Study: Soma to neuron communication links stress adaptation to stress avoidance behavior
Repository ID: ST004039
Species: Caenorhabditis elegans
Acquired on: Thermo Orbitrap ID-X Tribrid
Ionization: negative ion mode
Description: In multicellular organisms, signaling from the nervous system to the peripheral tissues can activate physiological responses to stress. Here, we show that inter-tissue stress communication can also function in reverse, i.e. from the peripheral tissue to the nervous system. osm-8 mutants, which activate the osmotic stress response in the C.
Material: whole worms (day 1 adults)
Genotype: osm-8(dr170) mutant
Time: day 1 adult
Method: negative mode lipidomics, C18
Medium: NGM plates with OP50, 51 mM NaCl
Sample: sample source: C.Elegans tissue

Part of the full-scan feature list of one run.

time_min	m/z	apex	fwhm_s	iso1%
16.84	848.638	1.1e5	8	-
16.84	427.197	9.5e4	41	-
16.84	595.542	8.4e4	15	-
16.84	403.270	7.7e4	18	-
16.84	475.291	7.3e4	18	-
16.84	355.249	7.2e4	14	-
16.84	376.205	6.5e4	35	-
16.84	485.275	6.2e4	85	-
16.84	589.323	6.0e4	37	-
16.84	573.291	5.9e4	20	-
16.84	349.186	5.8e4	93	-
16.84	415.270	5.8e4	30	-
16.84	301.217	5.3e4	38	-
16.84	559.312	5.2e4	26	-
16.84	289.093	5.1e4	23	-
16.84	499.254	4.9e4	17	-
16.84	267.160	4.9e4	37	-
16.84	605.317	4.4e4	17	-
16.84	325.311	4.3e4	29	-
16.84	270.215	3.9e4	17	-
16.86	957.687	1.8e5	14	54
16.86	894.580	1.1e5	14	57
16.86	801.564	9.5e4	12	-
16.86	878.660	7.2e4	12	-
16.86	311.113	6.0e4	318	-
16.86	453.234	5.5e4	41	-
16.86	563.307	5.4e4	24	-
16.86	423.384	5.2e4	26	-
16.86	589.286	4.6e4	11	-
16.86	395.316	4.4e4	15	-
16.86	503.213	4.0e4	20	-
16.89	796.585	1.4e5	6	-
16.91	715.551	2.3e5	6	-
16.91	469.229	4.2e4	17	-
16.94	972.695	1.9e5	6	-
16.94	893.667	1.7e5	5	48
16.94	866.648	1.4e5	6	-
16.94	746.570	1.4e5	6	-
16.94	498.219	3.8e4	18	-
16.96	691.551	2.3e5	12	48
